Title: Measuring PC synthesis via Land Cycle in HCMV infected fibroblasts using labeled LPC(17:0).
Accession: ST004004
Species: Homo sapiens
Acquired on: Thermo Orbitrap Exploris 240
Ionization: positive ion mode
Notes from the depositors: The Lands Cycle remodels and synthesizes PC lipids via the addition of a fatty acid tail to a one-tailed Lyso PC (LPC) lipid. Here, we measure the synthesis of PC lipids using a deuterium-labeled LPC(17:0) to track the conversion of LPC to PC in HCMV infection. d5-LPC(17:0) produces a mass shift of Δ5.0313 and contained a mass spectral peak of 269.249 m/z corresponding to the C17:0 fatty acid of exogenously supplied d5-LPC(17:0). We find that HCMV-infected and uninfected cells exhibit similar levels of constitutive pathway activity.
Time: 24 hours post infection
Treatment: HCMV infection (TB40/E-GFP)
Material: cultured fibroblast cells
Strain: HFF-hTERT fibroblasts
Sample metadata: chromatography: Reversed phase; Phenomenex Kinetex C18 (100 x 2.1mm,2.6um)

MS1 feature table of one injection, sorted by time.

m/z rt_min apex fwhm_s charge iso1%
686.6100 9.44 4.0e5 4 1 52
705.5165 9.44 3.6e5 5 1 48
777.5158 9.44 2.7e5 4 1 46
728.6591 9.44 2.0e5 4 1 57
1316.1367 9.44 1.9e5 4 1 82
845.5036 9.44 1.5e5 5 - -
851.5203 9.44 1.5e5 6 1 79
339.3450 9.44 1.3e5 4 - -
800.5228 9.44 8.6e4 5 - -
601.4861 9.44 8.2e4 8 - -
1048.7866 9.44 8.1e4 4 - -
695.5414 9.44 7.7e4 6 - -
919.5079 9.44 6.6e4 6 - -
783.5338 9.45 4.4e5 5 1 48
784.7192 9.45 3.5e5 6 - -
656.5826 9.45 3.2e5 16 - -
656.6182 9.45 3.1e5 5 1 59
732.5332 9.45 2.9e5 4 - -
691.5651 9.45 2.8e5 6 1 44
1340.1155 9.45 2.5e5 3 1 50
1037.8357 9.45 2.2e5 5 1 61
769.7083 9.45 2.2e5 5 - -
700.6291 9.45 2.0e5 4 - -
830.6993 9.45 1.9e5 11 - -
685.6163 9.45 1.9e5 6 - -
812.7519 9.45 1.5e5 6 1 49
857.7194 9.45 7.1e4 14 - -
371.1012 9.45 7.0e4 6 - -
846.2920 9.46 3.8e5 4 1 85
714.5520 9.46 8.0e4 4 - -
521.4397 9.46 7.1e4 8 - -
1300.2139 9.47 7.7e4 3 - -
634.6492 9.48 2.7e5 6 - -
635.6528 9.48 2.1e5 4 - -
831.7021 9.48 8.8e4 13 - -
674.6425 9.49 6.0e5 4 1 51
753.7806 9.49 5.2e5 4 1 56
779.7767 9.49 1.3e5 4 1 59
668.6188 9.49 1.3e5 6 - -
739.7650 9.49 1.0e5 4 1 67
856.7150 9.49 1.0e5 13 - -
736.6606 9.49 6.9e4 3 - -
872.7101 9.50 2.1e5 11 1 61
752.7130 9.50 7.6e4 5 1 58
750.5596 9.50 7.1e4 23 - -
678.6563 9.50 7.1e4 3 - -
647.5226 9.51 1.2e5 26 - -
678.6766 9.54 2.5e5 5 1 48
686.6424 9.55 3.4e5 4 1 44
765.7814 9.55 2.1e5 4 1 56
664.6605 9.56 6.0e5 4 1 47
646.6499 9.56 4.8e5 4 1 47
980.2781 9.57 4.6e5 4 1 93
898.7260 9.57 1.9e5 13 1 58
696.6143 9.57 7.0e4 8 - -
694.6350 9.58 8.6e4 6 1 51
690.6768 9.60 7.0e4 4 1 54
579.5711 9.61 1.4e5 4 1 39
597.5820 9.61 1.2e5 5 1 43
619.5638 9.63 1.6e5 4 1 43
703.5852 9.64 3.7e5 6 1 49
768.7079 9.64 2.0e5 6 1 59
509.4565 9.64 9.5e4 7 1 46
656.6184 9.65 1.3e5 5 1 39
740.7128 9.65 1.2e5 5 1 54
661.5744 9.65 1.0e5 5 1 42
621.5822 9.67 8.6e4 4 1 43
666.6761 9.71 7.5e5 4 1 51
688.6581 9.72 2.0e5 4 1 48
767.7967 9.72 1.7e5 4 1 46
678.6762 9.78 2.8e5 4 1 47
660.6655 9.79 1.8e5 4 1 54
700.6582 9.79 1.2e5 4 1 52
779.7970 9.79 1.1e5 4 1 60
920.3114 9.82 1.3e5 4 1 86
633.5795 9.86 9.0e4 4 1 28
611.5973 9.86 6.9e4 4 1 47
703.5849 9.88 8.3e5 5 1 46
740.6764 9.88 3.1e5 6 1 48
509.4565 9.88 1.7e5 6 1 35
628.6026 9.88 8.3e4 5 1 62
768.7074 9.89 4.9e5 6 1 43
1054.2968 9.89 4.4e5 4 1 102
670.6345 9.89 3.6e5 4 1 47
537.4877 9.89 1.3e5 4 1 35
725.6406 9.89 8.2e4 5 - -
635.5974 9.90 4.9e5 4 1 45
675.5900 9.90 4.6e5 4 1 40
754.7284 9.90 4.4e5 4 1 53
684.6138 9.93 1.9e5 18 - -
680.6917 9.93 1.4e5 4 1 55
696.6500 9.93 6.6e4 7 1 51
451.4873 9.94 1.4e5 4 1 32
473.4693 9.94 1.1e5 3 - -
594.1608 10.00 1.0e5 5 - -
724.5280 10.06 7.5e4 6 1 44
679.6030 10.10 1.1e5 4 1 52
687.6766 10.11 7.1e4 4 1 57
766.7077 10.13 1.2e5 7 1 55
995.3307 10.15 8.2e4 4 1 90
994.3301 10.15 7.3e4 4 - -
731.6164 10.17 2.0e5 5 1 51
383.3310 10.17 1.9e5 4 1 29
687.5690 10.17 8.9e4 5 - -
810.7548 10.18 5.9e5 5 1 57
1129.3162 10.18 5.8e5 4 1 90
1128.3155 10.18 4.9e5 4 - -
604.6031 10.18 1.2e5 4 1 36
796.7390 10.18 1.2e5 5 1 66
768.7083 10.18 1.2e5 8 - -
632.5382 10.18 8.5e4 4 1 42
716.6315 10.18 7.0e4 3 - -
630.6185 10.23 5.2e5 5 1 57
1419.0063 10.28 1.3e5 10 1 90
1423.9620 10.28 7.5e4 10 1 81
796.7391 10.35 3.9e5 4 1 47
731.6162 10.35 3.9e5 5 1 46
768.7081 10.35 2.2e5 4 1 53
782.7600 10.35 1.9e5 4 1 54
663.6299 10.35 1.6e5 4 1 43
698.6660 10.35 1.5e5 4 1 41
703.6211 10.35 1.5e5 4 1 54
1445.0213 10.35 1.2e5 14 1 87
537.4877 10.35 8.2e4 4 1 31
713.6484 10.39 8.2e4 9 - -
1433.0216 10.44 1.1e5 13 1 84
1437.9771 10.44 7.6e4 11 1 102
479.5186 10.48 2.0e5 4 1 40
501.5007 10.48 1.2e5 4 1 36
496.5453 10.48 8.1e4 4 1 48
1203.3346 10.49 4.9e5 4 1 96
1202.3341 10.49 4.0e5 4 - -
1471.0363 10.52 7.9e4 11 - -
812.6550 10.54 1.7e5 4 1 66
896.7471 10.54 1.3e5 4 1 65
655.5662 10.54 9.4e4 5 - -
594.1608 10.59 1.1e5 2 - -
681.5816 10.61 8.2e4 5 1 39
1451.9921 10.62 1.1e5 11 - -
1447.0367 10.63 1.6e5 12 1 90
744.6634 10.65 1.2e5 5 1 50
1452.9956 10.65 8.7e4 13 1 63
660.5696 10.67 1.7e5 5 1 44
632.6340 10.67 1.4e5 5 1 43
759.6476 10.67 1.0e5 5 - -
665.5248 10.67 8.2e4 4 1 57
550.5558 10.67 7.5e4 4 - -
533.5291 10.67 6.8e4 5 1 36
1473.0519 10.72 7.1e4 11 - -
1277.3540 10.78 4.1e5 4 1 94
1276.3532 10.78 2.9e5 5 - -
755.6956 10.79 3.5e5 7 1 26
838.7860 10.80 4.2e5 6 1 55
594.1606 10.81 1.1e5 4 - -
754.6922 10.82 6.3e5 7 - -
759.6474 10.82 1.5e5 6 1 58
1461.0503 10.83 7.2e4 14 1 98
824.7702 10.84 2.2e5 6 1 63
740.6765 10.84 1.6e5 5 1 65
778.6921 10.84 7.8e4 11 - -
976.8322 10.96 1.1e5 6 1 68
767.6953 10.96 1.0e5 6 - -
892.7385 10.97 1.7e5 6 1 67
850.7858 10.98 1.7e5 7 1 64
507.5500 10.98 8.6e4 4 - -
766.6920 10.99 1.6e5 8 - -
888.8024 10.99 6.6e4 28 1 59
1475.0670 11.01 7.8e4 11 1 90
1350.3718 11.05 3.1e5 4 1 110
876.8014 11.05 1.7e5 12 1 70
792.7077 11.07 2.0e5 10 1 55
785.6633 11.17 9.7e4 7 1 50
780.7078 11.18 3.0e5 7 1 62
864.8016 11.18 2.5e5 7 1 72
903.8203 11.21 8.1e4 18 - -
964.8331 11.22 1.6e5 4 1 65
819.7267 11.22 9.1e4 15 - -
978.8482 11.23 7.5e5 6 1 71
899.7099 11.24 3.4e5 7 1 58
936.8024 11.24 8.8e4 5 1 73
866.8165 11.27 2.0e5 7 1 65
818.7234 11.27 1.5e5 15 - -
902.8169 11.27 1.3e5 18 - -
950.7949 11.28 3.3e5 5 1 81
922.7649 11.28 2.5e5 4 1 63
885.6730 11.30 4.9e5 4 1 68
768.7077 11.30 4.2e5 4 1 49
863.6913 11.30 3.3e5 5 1 67
852.8016 11.31 4.1e5 4 1 56
806.7233 11.31 3.6e5 9 1 48
890.8171 11.31 3.0e5 9 1 69
907.7285 11.31 1.4e5 5 1 75
773.6630 11.31 1.2e5 4 1 51
811.6789 11.32 1.0e5 10 1 63
1424.3911 11.33 1.9e5 4 1 138
720.6659 11.35 8.0e4 5 1 59
369.3517 11.37 8.1e4 6 1 32
837.7729 11.38 7.2e4 8 - -
878.8171 11.39 7.0e5 8 1 64
864.8012 11.39 1.3e5 8 1 62
